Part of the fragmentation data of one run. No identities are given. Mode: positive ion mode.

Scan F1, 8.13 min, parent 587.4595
585.393 607
585.265 999
557.305 300
553.443 331
551.318 276
551.098 270
489.316 337
467.374 466
441.315 650
427.302 288
419.348 288
376.668 306
356.291 264
352.340 282
345.240 270
324.137 282
323.209 294
316.166 282
311.095 264
310.134 368
301.098 288
296.256 300
294.177 282
274.150 282
267.122 313
263.193 270
263.125 282
249.225 294
243.209 270
243.116 276
235.202 337
227.002 276
218.915 276
183.102 380
179.867 270
142.979 276

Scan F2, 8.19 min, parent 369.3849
367.330 237
367.267 999
367.220 160
367.180 372
367.139 129
360.242 144
355.237 169
354.390 132
350.330 135
347.776 160
346.231 120
323.253 117
322.130 148
321.281 126
317.202 141
305.272 144
303.266 197
302.138 154
301.284 148
300.190 148
291.121 141
271.088 129
229.196 197
227.227 148
213.160 123
199.141 120
189.090 141
186.084 181
181.196 141
173.129 129
173.006 154
165.162 135
159.112 123
135.115 166
121.101 144
119.087 280

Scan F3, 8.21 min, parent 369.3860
367.336 337
367.261 999
367.171 299
367.095 96
351.277 156
348.701 100
348.199 85
310.321 98
304.268 126
304.192 80
303.266 271
303.233 95
293.250 95
268.288 85
254.032 85
245.252 100
243.212 93
232.837 86
227.189 98
201.038 83
191.181 119
188.149 83
185.019 103
171.979 80
169.100 78
153.131 76
147.117 80
146.105 80
145.104 154
133.104 80
131.087 168
126.100 78
117.087 101
116.051 78
107.083 134
89.949 95

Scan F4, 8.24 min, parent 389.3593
387.393 268
387.345 213
387.246 715
347.257 235
341.155 218
338.203 240
337.201 257
325.198 208
323.124 322
320.917 262
319.226 218
287.162 224
285.257 246
277.183 235
261.160 235
250.260 208
241.187 208
235.196 317
227.926 240
227.101 257
216.136 235
200.161 218
195.118 442
185.133 213
183.124 306
179.068 999
177.116 306
157.953 229
153.156 317
150.921 229
149.021 240
145.102 295
137.058 278
134.090 262
129.062 257
109.108 295

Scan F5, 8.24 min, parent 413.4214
411.382 999
411.351 529
411.106 450
397.342 450
396.298 719
395.346 639
394.372 450
373.270 649
367.311 450
349.757 609
349.265 479
339.316 440
335.231 500
327.271 490
319.219 529
310.253 529
297.065 500
287.200 520
271.177 470
252.145 460
247.142 440
236.106 589
227.136 520
207.098 460
201.131 490
192.106 450
191.112 520
185.131 479
173.101 440
163.148 689
163.113 500
158.085 450
148.082 500
137.100 500
133.062 520
109.025 529

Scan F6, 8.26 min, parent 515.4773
513.431 464
499.332 559
497.443 654
496.430 904
492.809 464
473.366 523
469.349 488
451.432 488
429.271 594
420.254 523
407.319 452
391.198 583
383.293 452
375.202 642
370.250 547
369.241 428
369.183 488
356.184 464
344.172 571
337.136 428
321.270 464
319.195 547
318.214 773
304.206 559
299.171 618
292.113 476
289.166 440
287.311 523
286.304 999
276.213 559
275.196 511
256.152 726
252.111 559
205.158 428
166.056 428
158.982 440

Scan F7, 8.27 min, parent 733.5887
731.592 558
731.518 616
731.440 999
719.312 593
698.288 558
679.452 570
672.417 616
663.454 953
626.379 523
588.410 558
538.287 628
515.720 686
450.311 511
443.331 546
435.278 511
427.282 546
413.320 639
413.277 523
411.257 801
409.260 511
379.178 546
369.302 500
350.282 558
349.269 964
345.241 941
333.314 500
316.212 581
309.042 662
287.145 523
272.824 523
265.182 546
210.112 546
209.119 581
195.120 511
159.113 511
137.060 546

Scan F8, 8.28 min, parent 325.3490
323.303 69
323.257 121
319.241 75
306.257 85
290.263 70
279.237 70
278.220 276
277.217 999
264.257 75
259.204 105
259.132 78
251.233 150
241.193 123
235.206 141
221.157 75
218.139 70
217.203 94
210.017 72
207.138 69
205.763 70
199.135 168
186.139 70
175.101 83
172.126 80
171.135 75
171.112 85
167.109 86
165.160 72
163.156 123
163.115 75
151.111 112
145.101 83
135.117 109
129.067 69
121.101 86
105.073 83

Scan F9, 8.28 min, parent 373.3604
371.369 216
371.253 999
371.214 228
370.668 232
370.296 175
342.192 155
335.290 163
333.198 183
330.310 143
329.197 183
327.221 155
324.291 212
320.671 183
310.127 261
305.234 188
293.196 175
289.220 163
284.203 241
259.192 151
241.744 163
211.207 155
203.066 183
199.102 151
180.097 175
164.080 183
154.098 204
111.117 163
111.081 179
105.067 167

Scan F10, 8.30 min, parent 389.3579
387.251 672
387.198 115
372.282 118
372.183 136
353.282 112
328.695 162
321.338 146
307.216 131
301.176 120
291.237 139
288.172 175
264.170 355
263.163 999
255.169 217
246.131 123
236.140 162
222.107 115
220.931 112
220.133 146
220.112 128
219.216 123
219.138 152
199.211 125
186.133 112
180.099 243
180.073 141
179.068 397
169.095 112
167.068 159
165.065 125
150.132 125
150.062 146
149.021 165
139.115 141
135.117 118
126.933 118

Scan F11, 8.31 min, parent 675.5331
672.939 277
645.536 208
639.353 186
629.380 182
555.418 290
503.377 199
478.288 190
431.223 182
407.266 182
385.250 221
371.254 208
368.205 186
367.263 186
366.200 199
363.251 272
349.270 999
349.211 329
347.209 203
341.291 199
331.258 221
327.189 186
325.348 216
325.278 359
325.212 190
311.255 203
307.226 199
293.175 190
283.174 208
243.150 190
235.129 186
230.151 229
224.131 190
221.111 195
219.104 208
184.100 190
163.072 177

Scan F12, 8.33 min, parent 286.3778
284.294 999
284.150 255
274.108 333
271.118 283
269.251 255
266.772 319
266.285 326
261.250 347
257.166 319
244.229 305
243.226 227
243.172 319
240.147 375
235.208 269
230.228 290
228.227 290
228.005 255
225.219 581
220.934 269
189.126 347
171.114 312
128.104 290
85.055 326

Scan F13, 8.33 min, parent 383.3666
381.274 999
381.241 195
381.192 163
380.319 159
380.086 148
367.084 156
354.244 185
353.997 192
352.733 185
352.296 145
347.256 456
334.292 156
325.263 167
316.194 163
313.203 206
295.188 250
285.248 174
283.201 148
276.118 170
269.231 159
269.172 145
262.158 203
260.190 141
257.156 141
255.179 188
251.120 163
239.131 163
179.070 159
167.096 177
167.064 148
149.132 141
135.120 145
131.087 156
130.086 170
121.095 145
94.064 177

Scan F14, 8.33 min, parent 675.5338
673.487 226
673.417 189
672.933 114
672.402 130
672.385 170
637.298 122
599.510 114
559.365 136
556.421 159
555.424 337
493.388 146
474.285 128
443.335 125
430.327 136
429.210 130
391.206 189
356.927 136
350.274 237
350.219 125
349.270 999
344.885 109
336.132 120
323.117 120
311.273 189
302.173 120
294.936 136
288.922 141
286.310 122
260.106 109
258.984 128
248.206 138
247.207 109
237.116 141
221.189 114
201.162 125
143.088 178

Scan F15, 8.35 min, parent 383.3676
383.370 340
381.730 110
381.274 999
381.209 151
365.165 115
363.334 115
361.732 138
355.234 130
348.266 118
347.254 286
343.198 120
330.342 112
326.340 118
298.225 105
291.240 112
289.254 107
282.278 118
275.200 214
269.204 391
255.083 199
245.227 115
243.172 120
194.119 112
183.116 140
177.129 138
164.149 130
158.103 120
151.114 112
149.098 112
143.034 125
135.118 123
121.099 143
121.066 135
119.091 138
115.057 123
96.089 107

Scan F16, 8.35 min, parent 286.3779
284.334 500
284.295 999
271.180 433
269.228 488
268.298 533
255.026 400
239.211 411
238.946 411
238.218 488
197.924 433
186.174 422
173.093 544
171.177 566
163.144 400
155.152 444
146.982 500
125.139 566
111.121 566

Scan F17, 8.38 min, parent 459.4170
457.357 999
457.323 975
456.355 574
443.267 315
442.348 401
439.339 330
421.204 299
418.786 393
417.309 338
416.294 385
415.361 362
395.273 307
394.203 354
383.179 346
382.148 299
373.366 330
351.198 393
349.872 299
347.259 346
342.733 417
337.099 330
325.217 472
322.248 299
322.191 362
319.230 432
285.261 393
274.143 456
267.188 322
256.075 369
237.076 322
171.062 330
163.148 322
146.100 299
123.117 322
107.968 377
97.096 385

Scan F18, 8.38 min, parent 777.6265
775.433 940
774.492 661
749.489 646
695.423 632
613.409 735
546.172 632
515.294 646
497.231 617
494.546 720
484.255 676
454.027 720
447.306 852
417.228 617
401.301 690
390.271 999
383.082 690
373.277 764
372.102 661
371.174 793
361.138 632
351.161 690
349.288 749
345.237 999
342.155 690
337.168 676
289.186 646
280.182 808
273.143 676
248.165 735
223.205 617
211.022 676
181.121 632
169.093 705
165.127 646
123.073 632
99.045 940

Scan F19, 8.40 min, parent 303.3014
301.137 999
299.884 363
289.270 318
287.139 427
281.162 427
277.163 345
264.272 354
245.143 345
241.190 381
219.994 372
217.190 318
191.167 363
191.046 518
189.161 327
189.038 345
173.123 472
172.034 354
162.131 400
153.910 509
151.075 518
146.996 354
146.112 409
110.985 418
92.956 490

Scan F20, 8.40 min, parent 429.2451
427.303 966
427.245 50
427.145 999
413.340 84
394.353 75
393.347 51
389.303 66
385.238 50
381.285 55
371.260 78
367.178 58
365.264 60
350.304 50
349.270 95
333.139 58
323.181 56
311.232 53
293.210 51
288.090 50
271.232 84
270.152 60
241.187 67
239.146 57
235.208 60
235.165 48
191.103 58
185.122 58
185.078 62
180.070 65
174.139 75
163.138 53
163.037 51
151.089 60
150.140 51
149.127 67
135.117 74

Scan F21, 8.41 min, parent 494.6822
492.411 942
492.325 818
491.393 477
477.327 534
475.364 511
472.786 500
459.388 488
445.343 454
429.140 556
416.168 454
414.213 545
409.224 477
396.337 534
395.332 852
382.249 602
377.324 454
353.248 545
327.196 602
317.210 454
316.226 477
295.158 636
273.077 624
263.273 568
263.073 466
240.279 488
219.158 511
217.079 999
211.922 500
207.121 511
183.132 488
174.113 647
173.072 545
157.098 590
149.132 454
145.099 466
135.117 511

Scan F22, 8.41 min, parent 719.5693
717.898 188
717.409 288
715.405 415
638.344 181
624.503 246
604.141 215
499.140 185
489.227 208
440.344 231
396.318 181
392.320 196
389.258 181
387.250 200
368.159 204
365.266 250
341.210 177
338.206 277
337.207 384
331.243 181
325.201 219
320.198 188
319.226 192
319.192 999
286.313 177
273.133 250
257.204 196
249.228 177
249.046 208
225.207 188
223.166 208
215.082 200
205.061 177
189.161 181
183.121 204
170.077 177
167.140 181

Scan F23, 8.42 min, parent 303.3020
301.133 999
297.209 528
287.254 448
245.084 597
239.023 459
206.846 413
205.081 425
204.182 448
197.086 436
193.900 517
186.054 436
177.071 482
173.119 551
155.147 528
135.118 620

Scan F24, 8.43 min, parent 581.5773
581.572 96
579.451 94
579.355 82
579.139 73
578.440 78
578.405 74
567.488 73
563.424 209
501.404 146
500.401 456
499.396 999
365.283 81
338.206 163
337.238 89
337.205 167
325.207 117
322.224 81
321.226 165
320.194 100
319.717 76
319.193 354
311.221 370
308.721 94
308.216 80
303.217 196
301.202 73
300.204 72
299.202 136
293.211 238
275.200 82
267.204 77
221.153 73
182.105 99
111.117 111
101.053 73
95.088 82

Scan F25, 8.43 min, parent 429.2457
427.301 999
427.243 141
427.141 294
426.135 108
415.266 83
414.360 79
413.352 78
394.400 81
380.815 87
365.255 83
357.322 88
350.275 74
332.135 74
316.233 83
315.264 78
313.254 79
307.303 78
303.319 92
297.261 88
293.215 92
291.230 108
251.199 83
249.112 90
247.094 88
233.238 103
224.122 87
221.194 97
212.156 83
211.140 83
195.118 105
187.079 81
163.881 78
163.009 85
156.959 76
111.083 123
86.905 101

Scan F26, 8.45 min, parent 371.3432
371.343 207
369.391 250
369.297 877
369.241 999
369.201 518
369.160 359
365.317 213
363.164 244
353.065 347
350.233 225
331.001 292
328.169 304
328.115 298
326.219 384
325.212 828
324.330 280
314.227 329
311.302 195
311.236 213
310.310 201
296.287 237
280.246 213
268.302 311
262.212 365
243.054 286
189.150 244
186.976 225
181.054 335
171.023 213
151.077 317
133.083 304
97.104 262

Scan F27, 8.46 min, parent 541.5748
539.312 129
524.431 149
523.437 159
505.426 92
443.963 85
436.283 92
369.263 93
272.263 103
272.230 164
271.226 332
254.220 366
253.216 999
240.983 90
236.207 469
235.252 92
235.205 770
230.046 87
225.221 430
223.131 85
217.196 440
207.207 213
183.181 98
180.188 106
171.138 141
167.148 92
151.147 157
151.113 85
147.117 118
129.093 93
125.133 95
123.118 152
121.104 110
119.083 101
116.107 96
111.117 88
95.086 118

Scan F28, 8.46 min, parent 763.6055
761.329 565
709.479 591
663.476 565
563.334 605
563.272 552
510.356 775
461.327 657
443.230 762
442.263 762
437.310 657
431.335 657
420.329 605
418.322 999
395.275 815
371.257 775
365.256 867
348.181 565
335.165 828
325.211 552
311.243 565
289.210 591
279.137 579
241.036 579
236.137 579
201.123 684
195.104 697
195.085 710
191.106 644
181.051 644
165.101 605
155.075 775
153.089 618
146.108 775
144.116 605
134.069 579
124.117 591

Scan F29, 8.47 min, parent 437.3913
435.306 835
435.224 649
434.288 521
417.253 300
378.269 542
377.270 999
374.270 343
371.232 592
369.333 321
369.237 585
345.184 385
337.211 314
334.165 314
319.195 578
309.177 300
308.207 628
299.715 321
299.205 564
296.236 328
295.210 321
279.281 364
273.133 314
261.044 314
252.810 314
239.115 428
231.083 364
217.121 307
210.113 400
181.196 364
167.104 343
158.975 293
135.120 321
121.101 357
121.064 300
113.144 471
109.098 378

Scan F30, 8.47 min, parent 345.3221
343.263 653
343.211 602
343.171 999
337.221 538
334.016 512
325.277 550
325.159 883
322.220 550
311.194 563
303.218 550
299.159 576
289.206 500
279.230 500
267.289 640
265.055 538
245.153 538
237.144 576
229.092 691
206.148 525
202.146 525
201.144 589
189.164 589
168.093 525
167.148 807
165.163 627
163.149 627
161.140 794
160.138 679
159.113 704
156.111 525
152.148 627
147.113 538
135.127 730
134.109 768
125.059 576
109.099 576

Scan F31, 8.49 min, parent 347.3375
345.240 999
345.155 200
333.722 92
325.202 167
320.320 123
313.244 99
308.693 121
303.230 474
279.158 84
267.228 86
264.111 102
264.030 102
261.247 84
257.230 84
255.214 88
247.209 253
232.061 108
192.993 84
189.167 106
189.135 90
187.113 93
166.929 81
163.157 112
161.130 81
157.111 88
156.086 82
151.098 102
151.068 93
147.077 88
143.067 81
136.082 90
133.099 174
133.026 92
113.129 90
103.052 84
95.099 113

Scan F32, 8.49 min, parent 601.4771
599.391 145
598.423 94
514.364 99
503.477 74
501.307 108
484.410 105
483.395 113
482.392 271
481.387 999
476.316 76
475.290 82
474.337 104
449.288 76
439.342 124
424.355 97
423.340 283
415.269 82
365.305 85
359.232 77
340.165 83
338.206 111
337.201 209
325.211 359
315.191 470
311.268 80
307.197 76
293.215 88
291.190 121
271.155 76
269.176 74
265.208 79
245.217 77
194.175 77
177.124 77
159.121 99
138.066 87

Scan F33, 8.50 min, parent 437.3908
435.306 523
434.296 400
425.783 466
407.316 457
397.311 409
396.431 390
389.245 390
377.264 933
369.241 390
355.268 457
354.151 476
347.088 409
344.173 409
342.173 438
333.293 390
329.161 409
325.210 476
308.213 999
303.205 457
303.139 447
299.203 523
290.196 447
286.160 485
269.176 457
265.267 495
265.153 419
246.866 495
221.153 409
210.113 390
173.133 380
163.152 380
157.100 428
137.096 514
125.131 380
124.118 380
104.070 438

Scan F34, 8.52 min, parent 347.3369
345.239 999
345.163 196
329.245 291
313.093 142
308.219 148
304.230 160
303.236 480
290.183 163
285.218 225
272.149 136
249.104 139
223.102 154
215.137 139
213.132 142
205.170 154
193.120 139
189.161 160
177.101 139
174.140 145
173.133 314
173.012 136
159.119 142
159.081 136
158.098 136
157.119 193
156.113 136
151.077 279
143.071 267
137.124 187
125.062 148
123.081 145
115.034 142
111.117 136
110.109 151
105.069 181
99.040 139

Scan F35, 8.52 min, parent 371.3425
369.295 96
369.239 999
354.324 37
335.207 35
326.212 37
325.212 44
319.235 35
311.346 30
311.305 51
310.309 255
301.158 37
300.178 49
295.221 32
293.281 46
292.295 35
275.270 61
269.308 85
268.300 245
266.136 31
235.212 40
216.044 33
201.036 35
191.060 30
151.146 33
141.097 40
123.114 33
113.060 37
109.105 35
64.990 40

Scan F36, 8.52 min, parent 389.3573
387.285 294
387.249 999
387.171 217
386.761 154
386.299 140
373.248 147
371.256 136
370.264 184
359.961 143
355.284 147
353.276 162
351.309 136
351.178 158
348.263 158
348.234 147
335.291 180
325.208 136
321.225 162
321.061 136
313.213 140
308.327 136
307.189 143
303.212 140
303.188 143
291.982 165
268.283 154
263.245 165
231.211 180
217.042 165
162.099 173
161.120 154
161.057 151
149.016 165
143.084 132
119.078 158
117.053 184

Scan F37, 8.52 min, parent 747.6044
745.516 266
743.540 262
711.290 210
710.431 206
710.377 287
709.375 570
663.466 219
647.340 219
629.488 232
628.478 459
627.470 999
569.435 210
453.702 244
436.106 206
413.123 206
399.213 223
399.074 253
390.255 227
371.252 206
365.267 219
361.041 214
325.856 219
296.168 206
280.253 279
273.187 210
271.263 202
259.030 227
249.141 223
231.068 210
217.160 214
208.053 197
194.128 197
159.117 214
145.066 214
133.097 202
45.982 240

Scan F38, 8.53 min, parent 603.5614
601.403 328
601.335 932
600.458 130
583.392 120
560.327 94
506.612 96
483.392 118
482.386 330
481.387 515
481.088 89
475.302 96
465.325 94
458.291 98
455.327 91
439.336 150
424.344 123
423.347 239
365.729 87
342.175 96
338.211 130
334.208 96
333.204 105
326.213 120
325.271 92
325.209 999
325.128 102
321.133 87
319.192 105
315.190 484
311.198 107
291.190 145
287.204 105
262.923 103
185.134 89
142.935 91
105.071 103

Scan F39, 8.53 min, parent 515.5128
513.442 402
513.310 999
513.178 464
512.343 366
503.303 491
499.352 446
497.344 357
496.466 402
496.355 384
449.183 366
445.291 419
389.246 455
383.341 464
364.258 392
344.243 526
341.168 402
338.772 437
327.269 375
317.169 419
302.174 419
301.220 392
275.157 464
272.070 509
257.712 384
247.145 518
246.123 410
243.940 375
233.157 366
233.111 473
230.123 455
227.201 392
211.208 482
197.089 366
162.134 402
148.114 455
125.135 437

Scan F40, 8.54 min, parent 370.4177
368.272 199
358.159 136
357.380 136
355.381 142
340.266 172
337.229 127
325.207 314
322.732 154
318.319 130
311.311 145
310.311 999
293.285 436
286.167 145
280.234 151
278.182 130
275.270 122
269.307 216
268.300 507
267.303 124
263.236 196
237.139 124
207.205 130
205.188 127
199.033 163
186.794 145
166.162 139
165.162 157
163.145 234
137.131 122
133.098 130
123.039 148
111.113 142
111.048 151
109.101 136
97.101 148
97.070 166

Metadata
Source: Cyanobacteria
Mass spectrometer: maXis
Preparation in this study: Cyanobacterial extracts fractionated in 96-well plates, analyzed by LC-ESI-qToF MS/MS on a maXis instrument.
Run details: method: LC-ESI-qToF MS/MS, maXis
Study: Cyanobacteria
MassIVE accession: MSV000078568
